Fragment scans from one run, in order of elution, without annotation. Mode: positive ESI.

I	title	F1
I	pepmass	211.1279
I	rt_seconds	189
peak_mz|Relative [%]
70.0358|79.5
72.0146|8.9
86.0700|20.8
98.0343|43.6
114.0670|38.6
121.0059|7.4
123.0000|6.1
126.0563|8.8
130.9797|9.1
137.0498|8.2
138.1061|71.5
153.0430|17.2
154.0534|100.0
155.1336|16.4
166.1024|15.0
183.1305|28.2
194.0967|8.1
211.1278|52.9

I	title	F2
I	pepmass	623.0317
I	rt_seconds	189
peak_mz|Relative [%]
269.9247|4.9
289.9315|7.4
329.9478|4.6
331.9444|13.6
351.9512|9.3
373.9552|4.6
393.9639|23.7
395.9591|4.8
413.9713|16.1
415.9658|13.4
455.9822|20.4
457.9799|6.7
475.9890|23.2
477.9853|37.8
540.0039|100.0
541.0070|7.9
558.0143|32.4
623.0316|89.6

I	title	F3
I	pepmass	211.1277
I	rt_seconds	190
peak_mz|Relative [%]
70.0363|67.5
72.0151|10.4
86.0677|11.5
98.0338|70.9
112.0029|12.4
114.0674|32.4
127.0627|19.0
130.9784|14.5
135.0037|9.4
138.1057|92.5
153.0447|13.2
154.0531|100.0
155.1335|15.9
165.1196|11.6
166.1026|12.1
183.1301|38.5
194.0971|13.6
211.1269|76.4

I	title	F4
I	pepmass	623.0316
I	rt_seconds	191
peak_mz|Relative [%]
289.9313|6.9
290.9164|5.0
331.9447|12.8
333.9400|4.7
351.9514|9.6
353.9467|5.1
373.9565|5.0
393.9636|23.2
413.9703|16.5
415.9671|13.7
455.9830|19.3
457.9790|7.0
475.9896|24.2
477.9852|36.4
540.0036|100.0
541.0068|9.5
558.0147|32.6
623.0312|84.0

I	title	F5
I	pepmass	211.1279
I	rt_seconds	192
peak_mz|Relative [%]
70.0364|66.6
71.0383|8.4
72.0146|10.8
86.0685|18.9
92.9934|15.5
98.0339|86.5
112.0037|17.3
114.0675|42.6
137.0497|9.2
138.1057|78.3
140.1211|8.9
148.9907|9.4
153.0460|15.7
154.0532|100.0
155.1319|18.5
183.1309|29.5
194.0997|10.4
211.1279|75.9

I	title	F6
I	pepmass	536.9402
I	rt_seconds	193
peak_mz|Relative [%]
70.0368|29.6
84.0536|15.3
110.0455|11.6
120.0574|18.9
129.0796|30.2
136.0535|22.8
169.1144|26.7
181.0796|12.7
217.1181|14.0
226.1398|29.2
233.1117|10.2
240.1198|11.9
245.1121|17.7
258.1316|12.5
263.1263|100.0
264.1308|30.2
389.1798|15.7
511.2579|12.1

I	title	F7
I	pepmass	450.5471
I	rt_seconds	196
peak_mz|Relative [%]
98.9494|10.7
102.0285|9.7
112.9675|19.5
130.9786|100.0
148.9912|70.1
156.9989|9.0
159.0510|9.9
167.0030|49.3
177.9740|9.6
187.0094|85.2
205.0208|54.5
223.0345|62.2
277.1354|11.0
345.1222|9.5
377.0107|13.1

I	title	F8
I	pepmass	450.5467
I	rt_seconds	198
peak_mz|Relative [%]
84.0184|9.8
98.9499|16.1
112.9664|17.4
129.0798|26.6
130.9792|100.0
136.0568|16.1
148.9916|57.6
167.0043|19.5
187.0098|45.3
188.0119|13.5
205.0217|75.9
223.0338|54.6
377.0088|9.2

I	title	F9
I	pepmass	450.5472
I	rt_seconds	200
peak_mz|Relative [%]
70.0350|10.7
84.0183|13.4
98.9516|18.8
112.9680|26.0
120.0588|18.2
129.0799|17.5
130.9787|100.0
136.0522|17.4
148.9918|74.3
166.0664|9.6
167.0038|43.7
187.0093|92.9
188.0140|10.9
205.0229|98.7
211.1046|12.4
223.0331|71.2
361.6749|9.6

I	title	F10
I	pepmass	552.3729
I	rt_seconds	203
peak_mz|Relative [%]
70.0362|22.0
86.0694|13.5
110.0485|7.7
129.0801|17.4
130.9774|14.1
143.0961|7.4
148.9913|7.6
155.0600|7.1
171.0586|8.7
183.1317|35.2
184.1362|7.4
211.1285|57.2
212.1329|10.1
226.1394|9.2
229.1405|100.0
230.1436|8.5
324.2171|13.8
370.8778|7.5

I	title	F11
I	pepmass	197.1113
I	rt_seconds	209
peak_mz|Relative [%]
70.0370|29.3
72.0529|12.3
92.9954|6.6
98.0343|45.3
98.9500|16.9
100.0511|13.4
110.0448|6.1
116.9633|13.2
124.0889|29.3
124.9959|14.2
126.0559|7.0
132.9369|8.9
135.0693|8.4
150.9471|11.8
153.0449|24.0
154.0530|100.0
169.1133|20.2
197.1121|30.2

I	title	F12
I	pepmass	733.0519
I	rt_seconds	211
peak_mz|Relative [%]
102.0301|3.6
129.0772|3.9
130.9790|36.7
148.9910|25.5
155.0615|4.6
167.0028|22.1
189.0678|3.9
223.0328|4.5
263.1278|3.6
377.0085|54.8
378.0079|3.7
386.0162|12.6
602.0196|10.0
622.0280|100.0
623.0310|11.5
641.0032|5.6
644.0110|46.9
645.0060|5.9

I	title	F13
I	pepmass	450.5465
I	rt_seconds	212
peak_mz|Relative [%]
86.0693|12.2
110.0463|15.8
112.9670|14.9
129.0808|18.1
130.9798|100.0
148.9918|84.3
155.0682|10.8
156.0580|9.8
167.0033|34.5
184.9686|16.2
187.0101|93.1
188.0168|11.2
191.0111|12.6
205.0213|89.1
223.0326|57.6
224.0363|18.5
226.1049|10.3
257.1156|11.5

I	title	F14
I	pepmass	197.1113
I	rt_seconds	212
peak_mz|Relative [%]
70.0354|49.7
72.0516|21.1
98.0344|48.4
98.9491|17.8
106.9828|7.1
112.0020|10.3
116.9634|13.4
124.0885|48.6
124.9959|12.8
132.9355|27.2
134.9763|7.4
141.1176|7.4
150.9476|16.8
153.0455|27.1
154.0532|100.0
155.0091|7.3
169.1144|26.5
197.1112|24.7

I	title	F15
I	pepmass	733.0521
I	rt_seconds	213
peak_mz|Relative [%]
86.0329|3.4
112.9683|3.4
120.0567|4.6
129.0786|6.1
130.9789|51.6
148.9905|34.8
167.0032|21.8
377.0092|55.2
386.0125|16.0
397.0250|5.5
602.0270|14.2
622.0279|100.0
623.0345|16.0
624.0400|3.8
641.0018|3.8
644.0108|51.9
645.0114|9.2
697.9952|4.2

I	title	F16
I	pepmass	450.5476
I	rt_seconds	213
peak_mz|Relative [%]
70.0356|14.0
110.0484|21.8
112.9664|12.4
118.9782|11.1
120.0567|15.4
130.9779|76.0
148.9906|100.0
150.9870|20.1
164.9640|14.1
166.9603|11.7
167.0023|46.1
187.0099|85.5
188.0130|16.3
205.0220|95.2
209.0220|12.0
223.0361|56.1
224.0374|14.0
405.0210|14.6

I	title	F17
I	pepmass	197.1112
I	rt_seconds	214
peak_mz|Relative [%]
70.0354|82.5
72.0516|11.6
98.0335|66.3
98.9495|24.9
110.0478|10.6
112.0023|10.8
116.9611|13.0
124.0900|44.8
124.9954|26.9
130.9783|11.3
132.9365|17.9
141.1165|16.8
150.9496|16.2
153.0447|26.2
154.0533|100.0
155.0562|11.8
169.1145|41.0
197.1118|30.4

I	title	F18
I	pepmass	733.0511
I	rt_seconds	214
peak_mz|Relative [%]
115.0114|5.1
129.0802|3.2
130.9784|38.6
148.9910|34.6
150.9921|3.4
155.0610|3.9
167.0023|12.8
171.0573|3.9
223.0358|4.2
263.1289|4.7
377.0093|59.2
386.0147|15.7
602.0173|8.7
622.0290|100.0
623.0329|15.2
641.0006|4.5
644.0101|50.2
645.0244|3.8

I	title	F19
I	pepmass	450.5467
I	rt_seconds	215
peak_mz|Relative [%]
70.0360|9.6
86.0694|11.0
110.0468|10.2
118.9778|8.5
129.0785|16.3
130.9786|100.0
148.9901|75.3
166.9596|8.1
167.0033|17.2
187.0106|65.7
205.0211|92.0
211.1317|8.6
223.0316|42.1
224.0365|10.3
405.0252|8.1

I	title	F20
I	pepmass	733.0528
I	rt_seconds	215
peak_mz|Relative [%]
70.0357|4.3
120.0570|4.6
129.0783|4.8
130.9791|37.0
148.9916|29.9
150.9877|5.1
167.0035|17.2
169.0002|6.7
169.1161|6.0
171.0580|5.5
263.1238|5.3
377.0100|46.9
386.0141|12.4
602.0201|6.5
622.0276|100.0
623.0318|15.2
644.0103|53.5
645.0179|5.3

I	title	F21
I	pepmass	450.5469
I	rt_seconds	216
peak_mz|Relative [%]
70.0371|18.5
84.0178|8.0
98.9492|13.6
100.0502|9.8
110.0454|9.3
112.9663|16.9
129.0812|15.7
130.9799|100.0
148.9906|44.7
166.9582|10.5
167.0043|25.3
187.0117|57.4
191.0067|10.4
205.0227|95.7
223.0325|45.3

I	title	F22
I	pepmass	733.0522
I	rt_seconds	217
peak_mz|Relative [%]
86.0315|3.6
86.0684|3.6
112.9672|3.9
115.0128|4.5
130.9798|36.9
148.9915|29.9
150.9884|3.6
167.0038|12.5
171.0572|3.8
377.0094|53.1
386.0159|9.7
397.0206|4.9
602.0214|9.7
622.0274|100.0
623.0310|13.7
644.0114|39.3
645.0130|4.6
697.9939|3.4

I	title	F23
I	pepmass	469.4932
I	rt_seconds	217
peak_mz|Relative [%]
70.0362|66.5
84.0535|62.8
110.0478|56.3
115.0631|30.5
120.0583|47.8
129.0787|77.8
130.9801|99.6
136.0539|65.8
148.9923|71.8
167.0049|49.5
169.1143|48.6
217.1181|26.0
223.0314|43.7
226.1426|48.4
254.1380|37.4
263.1273|100.0
266.1515|30.8
377.1854|29.2

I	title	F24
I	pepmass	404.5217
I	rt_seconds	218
peak_mz|Relative [%]
82.9532|16.7
120.0602|26.4
130.9787|72.1
134.9507|17.5
146.9513|18.0
148.9916|64.4
164.9638|100.0
167.0026|39.9
178.9427|27.7
187.0154|24.4
187.9822|29.2
193.9771|17.2
197.1098|47.9
211.1258|53.4
223.0309|30.2
231.0013|16.7
317.1357|17.2
343.0844|28.2

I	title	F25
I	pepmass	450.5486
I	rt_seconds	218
peak_mz|Relative [%]
100.9641|15.8
116.0436|13.5
118.9771|11.9
120.0588|20.1
127.0620|12.1
129.0794|27.6
130.9797|85.5
148.9904|68.0
167.0045|46.7
175.0099|11.3
183.1291|11.9
187.0094|46.0
188.0147|11.7
205.0218|100.0
223.0364|59.4
237.0497|11.4
327.9914|10.9
330.9877|11.1

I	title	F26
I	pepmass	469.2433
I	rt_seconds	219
peak_mz|Relative [%]
70.0356|71.5
84.0524|59.4
102.0290|37.9
110.0478|30.0
120.0568|55.1
129.0788|63.8
130.9779|100.0
136.0532|49.4
148.9899|85.3
169.1155|30.0
217.1219|31.7
223.0337|32.6
226.1415|74.9
231.1071|43.8
245.1110|26.6
263.1265|71.1
266.1502|34.5
326.1583|27.0

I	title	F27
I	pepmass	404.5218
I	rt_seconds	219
peak_mz|Relative [%]
82.9523|14.2
116.9375|16.1
129.0808|27.1
130.9795|68.9
148.9934|15.9
164.9643|100.0
167.0024|50.7
178.9460|14.6
187.9823|23.3
197.1123|27.7
209.0437|19.4
211.1281|50.9
317.0824|18.4
317.1360|30.9
319.0830|16.3
393.9626|25.6

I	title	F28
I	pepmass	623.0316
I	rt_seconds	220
peak_mz|Relative [%]
289.9322|7.1
290.9164|5.1
291.9277|4.5
329.9482|4.6
331.9447|14.3
351.9526|9.1
353.9478|5.1
393.9638|25.4
413.9711|15.3
415.9662|14.8
455.9828|19.8
457.9790|6.4
475.9900|23.8
477.9852|38.4
540.0042|100.0
541.0065|8.8
558.0149|33.4
623.0316|84.5

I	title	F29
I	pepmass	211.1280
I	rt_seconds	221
peak_mz|Relative [%]
70.0362|57.0
72.0162|17.4
86.0673|27.1
92.9934|11.6
98.0337|50.1
112.0040|10.6
114.0665|36.9
123.0000|8.7
130.9801|18.1
137.0479|8.0
138.1057|80.0
139.1077|9.1
153.0443|19.2
154.0538|100.0
155.1337|18.3
166.1017|13.3
183.1312|40.6
211.1268|66.5

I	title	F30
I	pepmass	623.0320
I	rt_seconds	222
peak_mz|Relative [%]
269.9243|5.3
289.9317|8.9
290.9159|5.1
331.9442|14.2
351.9509|9.9
353.9458|4.7
373.9560|5.2
393.9639|26.0
413.9707|15.9
415.9665|15.3
455.9833|21.2
457.9789|6.4
475.9894|23.6
477.9852|39.3
540.0036|100.0
541.0058|9.2
558.0142|34.2
623.0311|85.6

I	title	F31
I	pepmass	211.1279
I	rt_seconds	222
peak_mz|Relative [%]
70.0360|60.1
86.0692|23.7
98.0338|67.0
112.0032|12.7
114.0670|40.0
121.0097|6.0
127.0626|6.8
130.9783|11.1
138.1059|67.0
139.1101|8.6
148.9917|7.4
153.0467|17.7
154.0533|100.0
155.1327|7.2
167.1350|7.2
183.1312|34.8
194.1017|8.3
211.1275|81.0

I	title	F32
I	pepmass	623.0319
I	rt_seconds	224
peak_mz|Relative [%]
269.9247|5.4
287.9357|5.5
289.9326|7.5
290.9171|5.0
331.9446|13.2
351.9515|10.2
353.9480|5.2
393.9638|24.4
413.9708|15.9
415.9665|15.2
455.9831|19.4
457.9783|6.5
475.9899|23.6
477.9852|38.8
540.0040|100.0
541.0052|9.6
558.0157|35.4
623.0319|87.4

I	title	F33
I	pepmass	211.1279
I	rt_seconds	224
peak_mz|Relative [%]
70.0357|41.6
86.0692|23.8
92.9944|10.3
98.0338|88.8
112.0020|8.7
114.0671|29.9
123.0002|10.7
127.0628|7.9
130.9798|12.7
138.1062|79.4
139.1103|7.3
153.0442|23.2
154.0531|100.0
155.0596|9.0
155.1353|16.9
183.1309|23.7
197.1136|11.8
211.1271|53.9

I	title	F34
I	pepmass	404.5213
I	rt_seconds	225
peak_mz|Relative [%]
70.0349|19.0
101.9166|18.7
110.0464|35.8
112.9671|24.8
130.9793|77.7
148.9921|54.2
164.9652|100.0
167.0034|24.2
169.0792|20.4
187.9851|50.1
195.0963|19.6
197.1093|28.9
211.1280|49.9
319.0829|22.0
327.1146|19.3
328.2260|18.2
329.1373|23.4

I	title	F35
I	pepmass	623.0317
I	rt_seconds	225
peak_mz|Relative [%]
269.9244|5.1
289.9314|8.0
290.9158|4.8
331.9444|13.7
333.9404|4.9
351.9515|8.5
353.9463|5.1
393.9643|23.9
413.9706|14.9
415.9661|14.3
455.9828|21.1
457.9787|6.4
475.9893|23.0
477.9856|38.1
540.0034|100.0
541.0059|9.0
558.0144|30.3
623.0314|87.0

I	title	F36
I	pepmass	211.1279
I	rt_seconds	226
peak_mz|Relative [%]
70.0352|100.0
72.0160|10.9
86.0692|21.7
98.0342|77.8
110.0378|7.8
114.0669|41.8
126.0580|8.0
127.0629|13.3
137.0490|15.4
138.1062|79.3
153.0465|17.7
154.0535|95.8
155.0604|7.5
155.1349|10.8
166.1043|10.3
183.1297|34.8
209.1116|9.4
211.1275|80.9

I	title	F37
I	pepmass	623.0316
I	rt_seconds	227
peak_mz|Relative [%]
269.9247|5.1
289.9321|7.2
290.9160|4.9
331.9445|12.9
333.9392|4.8
351.9514|10.2
373.9557|4.7
393.9636|24.5
413.9702|15.3
415.9668|14.7
455.9829|20.0
457.9786|6.8
475.9898|24.0
477.9852|37.4
540.0038|100.0
541.0057|8.6
558.0154|33.3
623.0314|83.5

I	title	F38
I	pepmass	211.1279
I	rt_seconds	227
peak_mz|Relative [%]
70.0363|54.8
72.0150|16.9
86.0696|27.8
98.0335|44.2
112.0022|12.7
114.0323|8.0
114.0669|31.5
126.0524|7.9
127.0650|9.7
130.9781|10.6
138.1061|65.3
140.1200|8.0
153.0450|15.9
154.0531|100.0
155.1344|9.1
166.1052|10.2
183.1299|26.8
211.1265|71.7

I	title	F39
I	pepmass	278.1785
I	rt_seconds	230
peak_mz|Relative [%]
91.0276|48.3
105.0448|56.8
115.0301|14.9
117.0460|65.8
129.0471|22.4
155.0651|37.3
178.0592|32.4
179.0665|38.5
191.0680|100.0
192.0739|25.6
193.0828|16.3
203.0688|34.2
204.0760|33.6
205.0841|54.7
217.0856|14.0
218.0932|69.0
233.1177|63.1
278.1779|26.8

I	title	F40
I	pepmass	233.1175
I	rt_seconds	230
peak_mz|Relative [%]
91.0275|50.8
105.0443|35.3
112.9684|13.0
115.0314|15.8
117.0453|24.8
129.0461|15.8
130.9803|18.2
155.0636|17.3
178.0582|22.3
179.0634|13.3
190.0586|21.3
191.0687|66.8
203.0687|100.0
204.0759|56.6
205.0839|32.7
217.0836|28.6
218.0920|85.2
233.1158|51.8

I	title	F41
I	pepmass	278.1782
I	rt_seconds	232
peak_mz|Relative [%]
91.0275|46.0
105.0446|51.4
115.0301|12.7
117.0458|63.4
129.0469|21.7
155.0649|34.2
178.0591|30.4
179.0663|31.8
191.0678|100.0
192.0738|24.3
193.0828|13.7
203.0683|31.8
204.0757|28.4
205.0840|47.5
217.0845|13.4
218.0930|65.1
233.1174|56.9
278.1777|23.4

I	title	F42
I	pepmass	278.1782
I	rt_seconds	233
peak_mz|Relative [%]
91.0279|59.8
105.0449|68.4
115.0304|13.4
117.0459|74.1
129.0471|30.4
155.0647|42.7
178.0585|27.6
179.0660|39.8
191.0678|100.0
192.0743|24.0
193.0843|16.2
203.0684|40.6
204.0765|31.1
205.0840|62.7
217.0860|11.4
218.0931|79.9
233.1176|66.2
278.1783|23.2

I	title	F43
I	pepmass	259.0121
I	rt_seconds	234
peak_mz|Relative [%]
98.9498|45.7
100.9662|13.3
106.9829|5.5
112.9685|10.8
116.9643|8.6
130.9789|100.0
134.9745|8.0
136.9991|14.9
148.9909|87.1
167.0036|36.0
177.0185|9.9
184.9707|9.3
186.9677|6.3
197.1143|7.9

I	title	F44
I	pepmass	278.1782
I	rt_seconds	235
peak_mz|Relative [%]
91.0274|35.4
105.0445|44.6
115.0305|8.6
117.0460|57.0
129.0470|18.8
141.0482|7.6
155.0646|41.5
178.0591|23.1
179.0667|27.1
191.0678|100.0
192.0739|23.8
193.0819|15.0
203.0703|31.8
204.0769|40.3
205.0844|45.7
218.0933|63.7
233.1179|51.2
278.1775|27.8

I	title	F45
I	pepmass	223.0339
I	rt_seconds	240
peak_mz|Relative [%]
73.0171|5.0
130.9765|2.6
132.9904|3.8
148.9916|4.0
151.0031|5.2
164.9658|2.9
169.0153|7.9
189.0026|3.5
190.9836|54.3
191.9847|6.6
192.9817|5.0
196.9579|7.4
207.0153|61.3
208.0155|8.9
208.9959|100.0
209.9951|9.7
210.9936|7.6
214.9706|6.9

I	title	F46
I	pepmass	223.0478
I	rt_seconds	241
peak_mz|Relative [%]
73.0179|5.9
91.0315|2.6
136.9870|2.6
151.0036|6.0
169.0152|10.7
170.9948|3.2
189.0036|3.5
190.9833|65.7
191.9832|8.1
192.9802|4.5
194.9799|3.3
196.9585|6.6
207.0157|58.4
208.0160|6.7
208.9951|100.0
209.9958|11.7
210.9934|9.2
214.9698|4.2

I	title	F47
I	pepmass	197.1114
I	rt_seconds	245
peak_mz|Relative [%]
70.0354|54.0
72.0515|15.9
98.0340|42.7
98.9494|25.6
100.0488|14.8
116.9621|11.2
124.0888|53.5
130.9786|8.3
132.9362|13.9
137.0487|8.5
141.1170|15.8
150.9488|16.5
153.0437|33.4
154.0542|100.0
155.0583|5.7
169.1140|29.4
170.1153|6.9
197.1115|24.1

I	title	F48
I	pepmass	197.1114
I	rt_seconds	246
peak_mz|Relative [%]
70.0359|62.3
70.9294|8.6
72.0513|9.4
72.9082|8.8
98.0338|41.8
98.9489|19.2
116.9614|9.6
124.0886|47.4
124.9954|8.2
132.9362|13.9
137.0492|7.5
141.1160|21.6
150.9471|13.3
153.0463|11.6
154.0535|100.0
169.1134|27.1
180.0823|8.2
197.1115|19.0

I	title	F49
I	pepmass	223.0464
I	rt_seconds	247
peak_mz|Relative [%]
73.0195|7.0
91.0311|3.7
130.9776|8.4
132.9908|4.3
151.0038|6.8
169.0154|10.0
190.9839|55.3
191.9824|4.5
192.9819|8.0
195.0836|3.8
196.9573|5.5
198.9736|3.7
207.0158|49.5
208.0153|6.4
208.9948|100.0
209.9943|10.7
210.9947|5.9
214.9695|7.5

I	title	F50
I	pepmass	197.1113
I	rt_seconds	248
peak_mz|Relative [%]
70.0359|57.2
72.0521|17.1
98.0335|59.9
98.9493|17.9
100.0506|11.8
116.9626|15.7
124.0891|33.0
124.9968|8.0
132.9359|15.8
134.9747|8.1
136.9969|8.1
137.0490|7.9
142.9306|8.5
150.9486|16.0
153.0435|11.7
154.0533|100.0
169.1140|24.7
197.1120|34.4

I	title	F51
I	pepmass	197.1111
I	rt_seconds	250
peak_mz|Relative [%]
70.0355|51.1
72.0522|12.0
98.0338|48.3
98.9491|24.9
100.0490|10.6
116.9617|11.2
120.9827|5.6
124.0888|48.1
130.9792|8.3
132.9364|9.3
134.9788|6.4
136.9979|8.6
141.1176|6.5
150.9480|11.3
153.0464|16.3
154.0528|100.0
169.1136|33.8
197.1096|21.2

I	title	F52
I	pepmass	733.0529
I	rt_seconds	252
peak_mz|Relative [%]
115.0110|9.2
120.0567|4.3
130.9797|36.1
148.9915|26.3
150.9876|10.4
167.0040|28.4
168.9984|11.2
185.0121|5.0
223.0332|5.9
268.1252|4.0
377.0084|48.0
386.0147|16.3
602.0238|11.1
622.0289|100.0
623.0300|13.9
641.0048|4.2
644.0101|93.0
645.0109|10.3

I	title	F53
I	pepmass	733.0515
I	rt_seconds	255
peak_mz|Relative [%]
115.0149|9.6
120.0572|6.2
130.9791|58.9
148.9913|43.6
150.9881|16.5
167.0038|22.2
168.9996|19.3
377.0098|63.2
386.0104|12.4
397.0215|4.2
602.0234|10.6
622.0319|100.0
623.0382|9.3
624.0387|4.2
641.0015|6.5
644.0120|87.0
645.0168|14.9
677.9912|6.0

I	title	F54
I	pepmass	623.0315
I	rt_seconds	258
peak_mz|Relative [%]
269.9246|4.8
289.9319|7.6
290.9168|5.0
331.9439|13.4
351.9524|9.8
353.9474|4.5
373.9568|4.5
393.9643|21.8
413.9703|14.7
415.9667|14.5
455.9828|20.0
457.9789|5.9
475.9893|22.1
477.9857|37.5
540.0039|100.0
541.0059|9.8
558.0150|32.4
623.0316|83.1

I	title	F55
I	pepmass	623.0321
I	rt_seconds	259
peak_mz|Relative [%]
269.9240|5.0
287.9362|5.2
289.9323|7.9
331.9447|13.6
351.9519|10.6
353.9474|5.1
373.9572|5.0
393.9641|24.9
413.9715|16.4
415.9661|14.3
455.9831|21.4
457.9788|6.7
475.9897|25.1
477.9857|38.0
540.0039|100.0
541.0082|8.7
558.0151|32.4
623.0314|86.7

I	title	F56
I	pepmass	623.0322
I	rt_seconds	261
peak_mz|Relative [%]
269.9235|6.1
289.9316|9.0
291.9274|5.3
331.9455|13.8
351.9519|9.2
353.9466|5.8
373.9557|4.9
393.9646|25.3
413.9705|15.5
415.9662|13.7
455.9825|22.7
457.9790|7.6
475.9901|23.0
477.9853|40.6
540.0040|100.0
541.0057|10.7
558.0158|34.5
623.0319|79.1

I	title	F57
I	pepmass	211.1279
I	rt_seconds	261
peak_mz|Relative [%]
70.0359|82.2
72.0152|12.1
86.0685|29.7
98.0337|83.9
99.0368|6.2
114.0675|28.7
125.0492|5.7
126.0202|8.7
127.0624|7.4
138.1064|61.9
150.0480|7.1
154.0533|100.0
155.1353|21.0
167.1378|5.8
183.1305|24.0
194.1012|8.9
197.1099|9.9
211.1281|80.4

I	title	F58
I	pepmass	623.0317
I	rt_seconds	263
peak_mz|Relative [%]
287.9363|4.6
289.9315|7.8
290.9154|4.4
331.9442|13.1
351.9515|9.5
353.9473|4.8
373.9575|4.9
393.9641|23.8
413.9709|14.6
415.9672|13.4
455.9829|20.5
457.9786|7.1
475.9898|21.9
477.9851|36.8
540.0038|100.0
541.0066|9.5
558.0144|31.4
623.0311|81.8

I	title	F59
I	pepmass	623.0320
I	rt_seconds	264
peak_mz|Relative [%]
269.9248|5.3
289.9320|8.8
331.9455|14.8
351.9516|10.2
353.9465|5.2
373.9569|5.1
393.9643|25.0
395.9601|5.3
413.9712|16.5
415.9663|14.5
455.9832|22.3
457.9802|7.3
475.9903|25.4
477.9860|39.2
540.0043|100.0
541.0062|9.5
558.0155|32.3
623.0314|79.1

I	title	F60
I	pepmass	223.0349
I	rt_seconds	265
peak_mz|Relative [%]
98.9500|26.9
105.0446|36.7
112.0019|13.3
116.9639|17.7
130.9816|38.4
133.0436|25.3
148.9922|34.3
167.0006|17.2
184.0944|100.0
190.9815|51.5
207.0162|64.0
208.9962|72.9
212.0914|90.0

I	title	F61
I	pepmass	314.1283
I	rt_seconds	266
peak_mz|Relative [%]
184.0934|5.4
185.0974|1.2
212.0911|12.4
213.0957|2.2
256.2493|1.4
268.0843|100.0
269.0874|12.0
270.0895|2.0
286.0959|7.0
287.0997|1.0

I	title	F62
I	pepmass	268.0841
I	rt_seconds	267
peak_mz|Relative [%]
130.9793|22.7
148.9927|16.3
156.0615|5.0
167.0044|6.7
176.9874|3.3
184.0945|85.9
185.0967|15.3
211.1266|4.0
212.0908|72.7
213.0938|11.4
268.0838|100.0

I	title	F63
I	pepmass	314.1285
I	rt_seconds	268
peak_mz|Relative [%]
184.0938|6.3
185.0968|1.4
212.0906|14.2
213.0942|2.0
256.2514|1.0
268.0841|100.0
269.0872|11.8
270.0892|2.1
286.0955|7.7
287.0992|1.6

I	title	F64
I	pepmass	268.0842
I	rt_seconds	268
peak_mz|Relative [%]
130.9784|8.6
148.9916|12.8
167.0057|4.1
184.0942|76.0
185.0976|13.5
212.0915|44.1
213.0978|5.4
240.0878|3.5
268.0839|100.0

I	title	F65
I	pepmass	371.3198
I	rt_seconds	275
peak_mz|Relative [%]
130.9797|14.0
148.9922|11.2
164.9665|4.5
167.0014|6.9
211.1886|7.9
268.2505|100.0
269.2535|17.6
284.9982|9.8
305.0234|8.8

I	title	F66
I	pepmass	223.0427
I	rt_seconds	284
peak_mz|Relative [%]
73.0181|2.9
74.9988|3.8
98.9501|4.6
148.9943|5.5
149.0242|3.6
151.0021|5.7
169.0164|12.4
189.0058|3.4
190.9832|48.7
191.9841|6.5
192.9842|5.7
196.9592|7.3
207.0158|66.2
208.0167|3.9
208.9956|100.0
209.9967|9.3
210.9915|11.1
215.0027|2.8

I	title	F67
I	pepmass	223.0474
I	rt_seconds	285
peak_mz|Relative [%]
73.0172|5.2
91.0303|3.0
132.9906|5.0
151.0030|8.6
169.0155|14.0
170.9936|2.9
180.9626|3.0
189.0042|6.0
190.9838|62.7
191.9843|7.3
192.9804|4.9
196.9583|6.6
207.0162|56.1
208.0166|7.7
208.9952|100.0
209.9954|11.3
210.9931|10.4
214.9720|4.2

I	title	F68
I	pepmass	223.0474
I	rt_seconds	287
peak_mz|Relative [%]
73.0183|6.8
74.9964|3.3
91.0296|2.7
132.9917|2.6
151.0034|8.5
164.9657|3.1
169.0157|13.1
189.0035|3.4
190.9834|66.0
191.9828|7.2
192.9799|5.5
196.9587|9.9
207.0157|51.9
208.0164|7.7
208.9955|100.0
209.9958|10.6
210.9922|10.6
214.9697|4.3

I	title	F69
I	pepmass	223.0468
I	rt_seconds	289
peak_mz|Relative [%]
73.0178|8.8
74.9964|6.7
148.9928|4.7
150.9507|5.2
151.0061|7.7
169.0157|23.9
180.9624|5.2
189.0023|5.0
190.9837|85.0
191.9836|9.1
192.9789|11.5
198.9722|4.8
207.0160|57.4
208.0183|5.5
208.9957|100.0
209.9976|18.5
210.9921|12.8
214.9716|6.9

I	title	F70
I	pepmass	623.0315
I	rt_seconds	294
peak_mz|Relative [%]
269.9246|5.4
289.9313|8.4
291.9280|5.3
329.9488|5.6
331.9444|13.3
351.9523|8.8
353.9476|5.4
393.9639|26.1
413.9706|18.6
415.9669|13.8
455.9824|20.6
457.9791|7.4
475.9904|24.5
477.9853|40.9
540.0035|100.0
541.0069|8.6
558.0149|32.0
623.0316|81.9

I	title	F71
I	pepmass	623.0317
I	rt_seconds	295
peak_mz|Relative [%]
289.9323|7.5
290.9162|5.0
329.9488|4.6
331.9452|11.9
351.9514|9.6
353.9466|5.5
373.9565|4.5
393.9639|23.3
413.9717|16.3
415.9673|13.1
455.9839|22.5
457.9801|6.3
475.9897|21.8
477.9856|40.4
540.0037|100.0
541.0065|9.5
558.0152|32.5
623.0317|81.1

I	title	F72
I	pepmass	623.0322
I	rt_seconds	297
peak_mz|Relative [%]
269.9253|5.1
287.9350|5.4
289.9315|7.5
290.9177|5.2
331.9442|13.2
351.9517|9.2
353.9481|5.9
393.9643|26.1
413.9703|15.9
415.9667|13.2
455.9832|21.0
457.9794|6.9
475.9905|23.5
477.9857|39.5
540.0045|100.0
541.0068|10.2
558.0149|30.8
623.0316|87.4

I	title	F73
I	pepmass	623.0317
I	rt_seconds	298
peak_mz|Relative [%]
289.9320|9.4
291.9271|5.2
331.9445|15.3
333.9395|5.1
351.9515|11.0
353.9467|5.8
393.9640|27.2
395.9592|5.7
413.9708|17.9
415.9662|16.0
455.9832|20.7
457.9784|7.1
475.9903|24.9
477.9847|41.5
540.0038|100.0
541.0050|9.0
558.0150|36.1
623.0315|80.2

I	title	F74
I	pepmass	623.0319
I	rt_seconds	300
peak_mz|Relative [%]
269.9250|5.1
287.9369|5.7
289.9315|8.0
331.9450|14.5
351.9508|11.3
353.9454|5.4
393.9644|26.4
395.9604|5.6
413.9714|16.0
415.9666|14.8
455.9823|21.3
457.9775|7.4
475.9899|24.3
477.9850|40.3
540.0036|100.0
541.0064|9.4
558.0151|36.4
623.0316|81.8

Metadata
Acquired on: impact HD
Sample: run type: pooled QC
Title: Human Skin Microbiome Isolates
MassIVE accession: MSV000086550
